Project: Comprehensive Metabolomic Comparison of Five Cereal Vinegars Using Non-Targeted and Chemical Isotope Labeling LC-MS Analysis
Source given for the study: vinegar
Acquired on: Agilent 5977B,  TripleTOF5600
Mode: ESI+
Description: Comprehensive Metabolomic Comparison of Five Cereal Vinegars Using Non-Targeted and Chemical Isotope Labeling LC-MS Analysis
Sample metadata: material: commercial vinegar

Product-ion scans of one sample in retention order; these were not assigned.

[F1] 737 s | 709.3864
578.297 100
342.238 75
368.157 68
550.296 52
709.381 47
183.148 45
465.214 29
240.096 26
691.360 21
222.081 18
351.135 14
211.144 13
561.268 10
435.210 6
481.186 6
470.302 6
263.138 6
562.265 5
470.276 5
129.062 5
339.189 4
209.086 4

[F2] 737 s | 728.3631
244.129 100
728.357 55
504.245 51
233.127 13
147.075 9
70.067 5
322.169 4
360.198 4

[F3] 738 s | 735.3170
265.097 100
263.142 12
264.144 8
493.203 7
509.179 5

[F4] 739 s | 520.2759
277.187 100
436.262 69
436.284 65
335.210 62
377.218 60
466.298 57
305.186 56
355.199 48
183.154 37
230.133 32
230.148 32
307.199 32
157.097 32
239.175 30
412.119 28
248.166 28
325.210 26
164.107 26
353.208 26
194.118 24
212.128 24
298.183 23

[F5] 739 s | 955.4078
955.408 100
711.293 98
263.138 86
471.220 54
472.226 46
264.143 44
245.113 39
683.286 31
467.182 30
217.134 26
484.276 24
353.183 24
338.134 23
485.283 20
259.092 16
683.314 16
209.092 13
489.222 12
356.141 12
489.241 12
354.188 10
241.080 10

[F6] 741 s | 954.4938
263.139 100
471.221 57
484.276 46
954.486 39
353.183 27
325.186 12
245.186 11
240.097 7
466.264 6
209.092 4

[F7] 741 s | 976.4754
506.260 100
493.206 75
976.471 38
263.139 10
393.175 5
505.268 4

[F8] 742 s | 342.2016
86.099 100
167.060 82
296.198 33
69.072 28
140.051 26
195.054 15
296.179 11
185.066 10
325.141 8
168.066 8
296.217 8
70.068 8
196.060 8
110.022 7
149.116 6
204.076 4

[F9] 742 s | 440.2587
183.147 100
184.151 80
212.149 78
211.145 76
70.067 75
325.235 54
181.097 41
230.158 36
72.083 35
231.171 32
229.155 28
86.097 27
324.229 25
209.092 23
210.093 22
71.071 21
116.072 20
232.180 18
394.250 17
280.169 15
327.208 15
182.097 15

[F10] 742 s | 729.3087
263.140 100
729.305 84
338.137 17
467.174 13
259.099 11
241.081 11
181.100 9
70.067 7
209.094 6
711.307 6
711.266 5
439.188 5
227.097 4

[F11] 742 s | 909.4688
439.282 100
263.139 42
471.224 29
909.473 18
231.169 16
324.225 14
211.145 8
280.164 7
209.091 4

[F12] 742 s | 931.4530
493.207 100
461.242 60
931.450 27
